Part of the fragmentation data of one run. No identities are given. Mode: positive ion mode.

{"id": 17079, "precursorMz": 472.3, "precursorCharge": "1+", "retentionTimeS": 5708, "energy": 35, "peak_list": [[454.0,100],[293.1,78],[418.8,70],[423.3,61],[437.2,45],[384.3,38],[408.6,38],[289.2,37],[440.8,34],[457.8,34],[329.8,31],[330.7,25],[427.3,25],[385.3,21],[307.5,20],[354.7,18],[455.4,9]]}

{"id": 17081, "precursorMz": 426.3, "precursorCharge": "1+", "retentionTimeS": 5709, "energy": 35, "peak_list": [[407.8,100],[408.5,53],[417.1,32],[245.5,21],[366.2,21],[227.2,20],[387.9,20],[357.3,17],[362.4,16],[267.4,15],[391.2,15],[304.1,15],[380.3,15],[256.0,11],[187.3,11],[367.3,8],[283.2,7],[332.2,7],[306.4,6],[263.0,6],[253.5,5],[179.0,4]]}

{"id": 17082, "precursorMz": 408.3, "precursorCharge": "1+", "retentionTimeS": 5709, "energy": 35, "peak_list": [[390.4,100],[279.2,61],[331.0,39],[311.0,28],[359.3,27],[377.1,27],[287.0,25],[343.3,24],[303.4,21],[313.3,21],[338.6,13],[319.0,13],[197.1,12],[243.0,12],[358.5,12],[161.1,10],[357.4,10],[237.1,8],[146.8,8],[159.1,8],[195.1,5],[337.2,5],[325.1,4]]}

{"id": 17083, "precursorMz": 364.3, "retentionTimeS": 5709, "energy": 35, "peak_list": [[345.9,100],[347.0,84],[319.1,44],[364.3,40],[333.3,39],[193.3,38],[110.2,32],[165.1,32],[274.9,30],[329.0,28],[256.2,25],[251.2,24],[252.2,22],[171.1,22],[219.3,21],[187.0,19],[277.5,18],[201.3,18],[237.0,17],[127.0,17],[313.2,14],[314.8,13],[125.0,11],[123.0,9]]}

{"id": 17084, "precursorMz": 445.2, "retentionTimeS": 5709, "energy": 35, "peak_list": [[426.9,100],[285.1,21],[411.4,19],[429.0,16],[295.3,12],[235.3,12],[198.0,12],[387.5,11],[322.9,11],[340.1,10],[280.9,9],[329.1,9],[343.2,8],[378.1,7],[297.4,7],[406.9,6],[192.1,5],[199.1,5],[231.1,5],[389.9,4],[314.9,4]]}

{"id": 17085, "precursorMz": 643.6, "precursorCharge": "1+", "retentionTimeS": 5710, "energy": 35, "peak_list": [[625.5,100],[600.2,54],[626.3,49],[422.3,48],[417.0,43],[566.4,41],[607.3,35],[549.3,33],[324.4,26],[512.1,23],[391.1,17]]}

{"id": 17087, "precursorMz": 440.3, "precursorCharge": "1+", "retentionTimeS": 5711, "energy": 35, "peak_list": [[422.1,100],[425.5,29],[357.3,24],[340.2,18],[423.2,18],[404.7,15],[159.3,15],[386.9,14],[366.4,14],[344.1,13],[394.3,11],[295.0,10],[143.1,10],[370.8,9],[353.3,8],[266.9,8],[242.4,7],[180.0,6],[171.2,6],[399.1,6],[343.2,5],[199.2,4],[378.3,4],[409.3,4]]}

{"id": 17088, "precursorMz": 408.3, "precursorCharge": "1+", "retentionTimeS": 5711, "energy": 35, "peak_list": [[390.1,100],[390.9,71],[359.1,41],[341.2,34],[241.5,27],[320.4,22],[373.4,21],[169.0,19],[226.7,19],[208.0,17],[362.2,15],[285.3,14],[391.7,14],[318.9,14],[191.1,12],[171.0,12],[279.6,11],[400.4,10],[359.8,10],[363.2,10],[372.5,10],[355.4,9],[174.0,9],[121.1,7],[185.3,7],[313.4,7],[265.3,7],[321.1,7]]}

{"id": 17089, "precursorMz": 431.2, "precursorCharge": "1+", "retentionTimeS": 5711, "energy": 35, "peak_list": [[397.1,100],[413.5,39],[295.1,34],[321.5,32],[156.8,27],[329.2,23],[111.2,20],[357.4,19],[287.3,18],[229.4,17],[309.4,16],[195.2,16],[381.3,15],[143.1,14],[389.4,14],[178.9,12],[306.8,11],[367.6,9],[163.1,9],[265.0,8],[231.0,8],[359.2,6],[387.4,6],[407.4,5],[301.3,5],[209.1,5],[362.5,5],[315.1,4]]}

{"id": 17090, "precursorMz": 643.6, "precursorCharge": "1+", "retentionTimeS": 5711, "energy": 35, "peak_list": [[625.5,100],[519.3,57],[430.1,40],[390.5,28],[499.9,28],[356.2,27],[371.2,15],[446.7,13],[626.3,12],[583.4,12],[615.4,10]]}

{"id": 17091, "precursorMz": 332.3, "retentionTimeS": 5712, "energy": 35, "peak_list": [[301.3,100],[217.4,45],[304.9,40],[238.5,39],[297.0,39],[252.8,38],[283.0,25],[313.8,16],[278.9,15],[189.2,10]]}

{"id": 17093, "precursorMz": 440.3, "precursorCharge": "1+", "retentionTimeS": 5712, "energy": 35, "peak_list": [[387.0,100],[346.4,86],[391.3,80],[277.0,73],[353.5,72],[253.0,63],[423.6,63],[409.5,55],[421.5,52],[372.7,50],[422.3,49],[244.8,46],[403.9,40],[333.3,38],[212.1,37],[143.2,32],[189.5,27],[177.1,25],[187.3,23],[273.3,21],[236.0,21],[339.9,19],[394.2,17],[323.2,17],[146.9,16],[396.2,14],[379.3,14],[193.1,11]]}

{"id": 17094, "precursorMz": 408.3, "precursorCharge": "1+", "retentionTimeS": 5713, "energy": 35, "peak_list": [[390.4,100],[391.2,99],[372.6,79],[237.1,61],[227.3,61],[362.3,54],[341.2,45],[342.7,42],[175.1,39],[317.0,39],[239.4,37],[187.1,32],[363.8,32],[332.9,31],[325.1,31],[376.4,29],[318.9,27],[336.1,26],[358.7,25],[327.2,25],[281.3,24],[161.0,23],[140.4,22],[408.2,15],[261.5,15],[201.0,14],[359.5,13],[150.9,12]]}

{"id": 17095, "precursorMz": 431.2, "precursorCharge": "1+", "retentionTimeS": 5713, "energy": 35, "peak_list": [[397.3,100],[385.1,52],[412.6,50],[339.1,25],[311.2,25],[399.1,17],[376.4,17],[327.1,16],[352.7,15],[309.1,15],[297.0,15],[303.2,15],[142.9,14],[221.2,14],[381.6,13],[356.3,13],[395.0,12],[360.8,12],[233.0,11],[408.0,10],[253.0,10],[135.0,10],[386.4,10],[321.3,10],[271.1,9],[219.2,9],[241.2,9],[266.2,9]]}

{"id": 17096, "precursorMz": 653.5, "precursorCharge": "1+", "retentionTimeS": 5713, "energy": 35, "peak_list": [[635.5,100],[406.9,16],[443.4,12],[471.3,10],[399.3,10],[493.6,9],[607.5,8],[435.4,7],[389.5,6],[381.0,5],[273.2,5],[383.3,5],[321.0,5],[439.5,5]]}

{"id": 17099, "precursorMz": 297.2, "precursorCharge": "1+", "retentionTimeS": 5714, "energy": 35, "peak_list": [[279.1,100],[239.2,11]]}

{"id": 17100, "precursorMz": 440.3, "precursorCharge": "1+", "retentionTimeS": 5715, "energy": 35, "peak_list": [[422.3,100],[391.0,48],[181.0,45],[171.2,41],[265.0,39],[409.5,35],[404.0,31],[394.5,29],[295.0,21],[281.4,21],[405.1,20],[167.3,17],[136.9,17],[339.2,16],[422.9,16],[130.8,14]]}

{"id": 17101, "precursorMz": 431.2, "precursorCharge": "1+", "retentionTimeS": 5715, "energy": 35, "peak_list": [[397.3,100],[413.4,85],[297.2,70],[371.6,54],[255.2,48],[353.3,43],[307.3,39],[273.3,34],[321.1,32],[225.0,27],[217.3,20],[265.2,16],[180.1,15],[385.6,12],[357.6,12],[200.9,10],[311.1,8],[414.1,8]]}

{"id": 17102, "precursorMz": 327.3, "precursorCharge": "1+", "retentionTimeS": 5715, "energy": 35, "peak_list": [[310.2,100],[296.8,17],[279.3,11],[228.1,9],[250.2,9],[311.1,7],[144.1,5],[292.1,5],[297.5,5]]}

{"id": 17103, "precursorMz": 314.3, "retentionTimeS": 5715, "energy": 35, "peak_list": [[297.1,100],[296.0,22],[287.3,17],[283.3,10],[273.0,7],[242.0,6]]}

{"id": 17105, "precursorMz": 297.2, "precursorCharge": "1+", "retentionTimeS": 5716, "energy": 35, "peak_list": [[279.2,100],[139.0,9],[239.2,8],[197.0,8],[153.1,4]]}

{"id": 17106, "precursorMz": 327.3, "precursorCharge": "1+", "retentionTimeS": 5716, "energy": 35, "peak_list": [[310.2,100],[297.0,21],[279.2,15],[292.2,8],[311.2,6]]}

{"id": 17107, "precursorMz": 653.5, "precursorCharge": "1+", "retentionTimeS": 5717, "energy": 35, "peak_list": [[635.6,100],[612.2,51],[265.3,45],[607.3,27],[387.7,21],[198.9,18],[417.6,15],[595.4,12],[420.6,12],[235.9,11],[579.2,10],[401.3,10],[407.4,9],[626.2,9],[617.3,8],[383.4,6]]}

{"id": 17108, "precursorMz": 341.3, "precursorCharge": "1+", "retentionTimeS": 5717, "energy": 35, "peak_list": [[325.4,100],[225.1,7],[269.1,6]]}

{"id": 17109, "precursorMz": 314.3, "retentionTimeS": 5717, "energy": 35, "peak_list": [[297.1,100],[307.9,10],[295.8,5]]}

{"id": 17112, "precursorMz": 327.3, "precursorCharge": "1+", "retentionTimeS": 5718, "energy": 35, "peak_list": [[310.2,100],[297.2,38],[279.1,17],[213.1,9],[311.2,8],[228.4,5],[250.3,5],[110.3,4],[214.1,4]]}

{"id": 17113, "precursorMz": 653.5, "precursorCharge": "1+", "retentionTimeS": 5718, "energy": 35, "peak_list": [[635.5,100],[327.0,11],[401.5,10],[383.5,9],[450.1,9],[579.2,8],[593.6,8],[471.3,7],[443.2,6],[371.1,6],[215.1,5],[261.9,4],[507.0,4],[523.6,4],[399.8,4]]}

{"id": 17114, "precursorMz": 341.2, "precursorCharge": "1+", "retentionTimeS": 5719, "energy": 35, "peak_list": [[325.3,100],[212.4,11],[301.5,9],[294.2,8],[326.0,8],[252.1,7],[174.2,6]]}

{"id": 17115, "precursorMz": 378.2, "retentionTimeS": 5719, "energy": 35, "peak_list": [[133.0,100],[137.2,81],[252.0,62],[348.3,55],[336.8,49],[343.0,41],[247.2,34],[342.1,33],[360.2,31],[347.1,28],[329.0,27],[285.0,24],[125.0,24],[288.8,24],[131.2,22],[197.3,22],[144.3,20],[316.2,19],[150.8,18],[273.0,16],[361.2,12],[205.2,12],[336.0,10]]}

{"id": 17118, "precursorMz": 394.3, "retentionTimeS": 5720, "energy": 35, "peak_list": [[377.4,100],[375.9,82],[236.4,46],[341.2,43],[384.0,26],[359.3,23],[115.0,20],[358.4,17],[334.1,13],[363.2,8]]}

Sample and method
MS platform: LTQ-FT (Thermo Fisher Scientific)
Sample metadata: a blank or control run
Title: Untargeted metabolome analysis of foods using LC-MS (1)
